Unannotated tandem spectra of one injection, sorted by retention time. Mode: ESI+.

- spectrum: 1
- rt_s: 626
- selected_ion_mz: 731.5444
419.2513 3%;
420.2591 1%;
675.4850 1%;
728.5440 1%;
729.5422 1%;
731.5444 100%

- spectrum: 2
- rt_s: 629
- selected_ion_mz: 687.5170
216.9206 1%;
626.4111 1%;
627.4364 1%;
667.4614 1%;
685.4204 1%;
687.5171 100%

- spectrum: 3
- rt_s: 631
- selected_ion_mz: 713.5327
652.4960 1%;
673.4799 4%;
674.4832 5%;
675.4854 1%;
713.5329 100%

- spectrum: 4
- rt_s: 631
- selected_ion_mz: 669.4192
226.9482 2%;
666.6183 4%;
667.4505 10%;
667.6243 4%;
667.7976 8%;
669.4180 100%

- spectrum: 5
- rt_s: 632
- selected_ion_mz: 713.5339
90.9774 1%;
216.9268 1%;
218.9167 1%;
226.9493 1%;
309.2666 1%;
419.2565 2%;
674.4797 1%;
675.4888 2%;
676.4919 2%;
713.5327 100%

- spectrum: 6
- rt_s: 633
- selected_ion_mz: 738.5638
419.2598 5%;
436.2805 12%;
677.5132 6%;
699.4938 20%;
700.5012 11%;
701.5114 9%;
720.5543 25%;
721.5535 6%;
736.5550 4%;
738.5662 100%

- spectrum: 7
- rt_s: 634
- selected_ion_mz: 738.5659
419.2588 7%;
436.2838 13%;
675.4997 10%;
677.5162 8%;
699.4907 55%;
700.4945 24%;
701.5060 13%;
720.5535 30%;
721.5601 13%;
738.5646 100%

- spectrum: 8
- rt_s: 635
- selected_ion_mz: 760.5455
216.9239 6%;
226.9531 6%;
476.2739 6%;
699.4960 18%;
701.5082 10%;
719.5167 12%;
757.4714 100%;
757.5517 9%;
758.4774 50%;
760.5486 38%

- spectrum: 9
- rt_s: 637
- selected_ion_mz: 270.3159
102.1277 4%;
158.1908 5%;
186.2220 30%;
187.2234 3%;
254.2499 4%;
270.3170 100%

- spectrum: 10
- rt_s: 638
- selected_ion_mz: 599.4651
80.9475 7%;
158.9645 3%;
208.8914 4%;
216.9196 4%;
218.9189 5%;
226.9501 10%;
355.2668 3%;
487.3470 4%;
599.4661 100%

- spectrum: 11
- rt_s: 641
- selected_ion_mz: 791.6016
216.9238 7%;
218.9219 3%;
226.9499 5%;
352.8926 2%;
625.3993 3%;
791.5999 100%

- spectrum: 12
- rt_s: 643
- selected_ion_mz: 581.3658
90.9757 1%;
216.9226 4%;
226.9475 1%;
558.0181 1%;
581.3668 100%

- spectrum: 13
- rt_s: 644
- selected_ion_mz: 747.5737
216.9228 2%;
218.9227 1%;
226.9523 3%;
493.3189 2%;
747.5744 100%

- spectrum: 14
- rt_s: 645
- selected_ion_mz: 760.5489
216.9158 6%;
226.9511 11%;
352.8944 7%;
476.2752 7%;
639.4969 39%;
640.4968 9%;
641.4974 5%;
757.4703 100%;
758.4733 52%;
760.5452 65%

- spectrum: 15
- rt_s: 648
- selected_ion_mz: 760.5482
216.9199 1%;
218.9176 1%;
226.9510 1%;
476.2762 9%;
477.2840 3%;
701.5134 9%;
702.5232 5%;
757.4689 23%;
758.4733 13%;
760.5469 100%

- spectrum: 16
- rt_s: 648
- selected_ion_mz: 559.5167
216.9218 5%;
559.5164 100%

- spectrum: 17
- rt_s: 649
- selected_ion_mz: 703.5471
216.9239 2%;
327.2285 7%;
355.0687 2%;
419.2551 28%;
420.2537 7%;
449.2877 3%;
701.5096 100%;
703.5477 55%

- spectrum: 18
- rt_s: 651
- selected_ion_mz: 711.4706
80.9461 50%;
200.9507 25%;
216.9225 44%;
495.2683 24%;
551.3280 30%;
607.3933 35%;
608.3902 24%;
653.5070 43%;
675.4946 100%;
676.5045 38%

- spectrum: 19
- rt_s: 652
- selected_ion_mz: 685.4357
685.4359 100%

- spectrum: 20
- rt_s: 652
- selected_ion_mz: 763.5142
101.0707 100%;
102.0743 7%;
419.2508 5%;
701.5049 17%;
702.5161 13%;
703.5165 5%;
759.5742 18%;
760.5756 77%;
761.4711 5%;
761.5762 30%

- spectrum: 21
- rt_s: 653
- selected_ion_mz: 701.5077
90.9758 4%;
218.9218 6%;
226.9514 14%;
327.2257 5%;
419.2544 44%;
420.2493 11%;
698.4824 5%;
701.5076 100%

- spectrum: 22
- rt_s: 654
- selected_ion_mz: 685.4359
685.4356 100%;
685.5377 1%

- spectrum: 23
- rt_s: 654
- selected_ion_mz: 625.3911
226.9524 2%;
393.9762 2%;
475.9914 3%;
477.9889 5%;
540.0030 9%;
541.0176 2%;
558.0192 5%;
622.0284 100%;
623.0306 26%;
625.3923 64%

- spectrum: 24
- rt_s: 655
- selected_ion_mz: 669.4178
158.9628 2%;
216.9216 3%;
218.9236 2%;
226.9505 8%;
325.2077 2%;
607.4662 2%;
608.4689 2%;
666.6258 6%;
667.6042 3%;
669.4166 100%

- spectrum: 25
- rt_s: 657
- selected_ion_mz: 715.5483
158.9635 2%;
216.9244 9%;
218.9188 2%;
226.9494 8%;
312.2982 2%;
713.4450 92%;
715.5474 100%

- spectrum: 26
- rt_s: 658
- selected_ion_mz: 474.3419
158.9625 2%;
208.0432 14%;
471.3283 4%;
472.3297 3%;
474.3397 100%

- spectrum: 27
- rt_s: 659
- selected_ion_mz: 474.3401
208.0430 12%;
209.0496 8%;
216.9256 2%;
471.3293 2%;
474.3404 100%

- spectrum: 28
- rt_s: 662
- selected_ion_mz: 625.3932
287.1960 3%;
393.9707 4%;
455.9888 2%;
477.9919 5%;
540.0071 14%;
541.0096 3%;
558.0161 5%;
622.0287 100%;
623.0325 23%;
625.3924 64%

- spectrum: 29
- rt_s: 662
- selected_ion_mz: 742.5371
460.2806 19%;
461.2881 11%;
615.4953 17%;
616.4926 5%;
617.4940 3%;
701.5109 14%;
702.5170 4%;
740.4964 4%;
740.8368 4%;
742.5363 100%

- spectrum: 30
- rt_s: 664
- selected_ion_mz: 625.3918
287.1964 3%;
393.9677 3%;
455.9879 3%;
475.9958 4%;
477.9877 4%;
540.0074 11%;
558.0197 4%;
622.0303 100%;
623.0325 25%;
625.3918 84%

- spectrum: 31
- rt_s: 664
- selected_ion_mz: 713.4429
64.9791 3%;
216.9206 3%;
226.9520 4%;
460.2847 7%;
461.2833 4%;
641.5163 4%;
642.5135 26%;
643.5206 12%;
713.4459 100%

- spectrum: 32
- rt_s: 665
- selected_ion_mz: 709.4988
200.9483 9%;
216.9226 12%;
226.9507 9%;
641.5112 100%;
642.5156 43%;
643.5156 17%;
706.9991 7%;
707.1746 8%

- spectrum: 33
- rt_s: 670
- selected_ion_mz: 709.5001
90.9761 6%;
200.9551 6%;
641.5101 100%;
642.5135 62%;
643.5125 12%;
644.5853 4%;
707.1723 11%

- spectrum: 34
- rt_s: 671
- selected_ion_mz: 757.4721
216.9231 6%;
641.5090 27%;
642.5157 9%;
703.5119 5%;
757.4707 100%

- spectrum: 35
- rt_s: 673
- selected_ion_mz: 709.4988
175.0334 42%;
200.9544 47%;
216.9209 100%;
226.9543 100%;
641.5154 79%;
642.5110 41%;
707.1658 100%

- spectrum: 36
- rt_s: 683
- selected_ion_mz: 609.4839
327.2277 100%;
328.2304 17%;
329.2319 2%;
609.4833 36%

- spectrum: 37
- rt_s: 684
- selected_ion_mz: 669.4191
90.9768 3%;
226.9511 5%;
327.2279 25%;
328.2313 6%;
609.4813 34%;
610.4834 14%;
611.4850 3%;
666.6191 2%;
667.5998 2%;
669.4186 100%

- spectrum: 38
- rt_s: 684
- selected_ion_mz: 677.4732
90.9730 2%;
262.2498 2%;
327.2281 100%;
328.2313 22%;
329.2346 2%;
609.4836 90%;
610.4888 43%;
611.4882 9%;
675.4157 2%

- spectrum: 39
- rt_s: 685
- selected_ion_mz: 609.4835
327.2272 100%;
328.2305 16%;
329.2326 2%;
609.4824 33%

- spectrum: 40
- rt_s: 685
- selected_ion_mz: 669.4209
90.9767 2%;
158.9640 4%;
226.9539 6%;
327.2259 13%;
328.2391 5%;
609.4859 19%;
610.4921 6%;
666.6130 6%;
667.6223 2%;
669.4191 100%

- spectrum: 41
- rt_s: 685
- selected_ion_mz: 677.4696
200.9500 6%;
216.9198 8%;
226.9498 5%;
327.2273 100%;
328.2330 18%;
329.2329 4%;
609.4825 58%;
610.4889 33%;
611.4769 4%;
662.6082 4%

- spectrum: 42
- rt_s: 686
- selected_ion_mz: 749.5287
218.9209 3%;
328.2309 3%;
329.2429 3%;
419.2542 11%;
420.2616 4%;
610.4896 3%;
703.5237 100%;
704.5269 51%;
705.5361 7%;
706.5381 3%

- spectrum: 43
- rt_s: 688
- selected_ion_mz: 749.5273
327.2276 2%;
419.2544 14%;
420.2508 2%;
609.4879 1%;
610.4901 2%;
682.5500 1%;
703.5248 100%;
704.3981 1%;
704.5303 40%;
705.5346 10%

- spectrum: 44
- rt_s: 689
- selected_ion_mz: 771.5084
158.9651 3%;
226.9509 5%;
327.2361 2%;
419.2550 16%;
420.2573 3%;
703.5245 100%;
704.5284 47%;
705.5286 11%;
771.5098 7%

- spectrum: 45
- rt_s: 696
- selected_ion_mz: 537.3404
256.2648 1%;
281.2956 3%;
282.2798 14%;
283.2863 2%;
299.3066 4%;
425.2196 1%;
537.3409 100%

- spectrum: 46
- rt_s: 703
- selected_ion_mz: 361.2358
90.9767 26%;
158.9638 7%;
226.9519 4%;
361.2357 100%

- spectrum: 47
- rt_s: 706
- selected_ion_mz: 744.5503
200.9514 2%;
226.9513 2%;
460.2780 26%;
461.2886 8%;
744.5527 100%

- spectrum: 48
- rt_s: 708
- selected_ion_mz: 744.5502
226.9523 6%;
460.2781 32%;
461.2802 10%;
462.2840 3%;
744.5526 100%

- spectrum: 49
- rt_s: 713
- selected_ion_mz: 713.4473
216.9259 6%;
713.4448 100%

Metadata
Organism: Homo sapiens
Acquired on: maXis
Preparation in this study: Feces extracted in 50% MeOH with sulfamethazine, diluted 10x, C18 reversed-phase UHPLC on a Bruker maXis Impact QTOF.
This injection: clinical group: HIV infection with opioid and methamphetamine addiction; treatment: no buffer; extract: 50% methanol; material: feces; method: C18 RP-UHPLC, Bruker maXis Impact
Dataset: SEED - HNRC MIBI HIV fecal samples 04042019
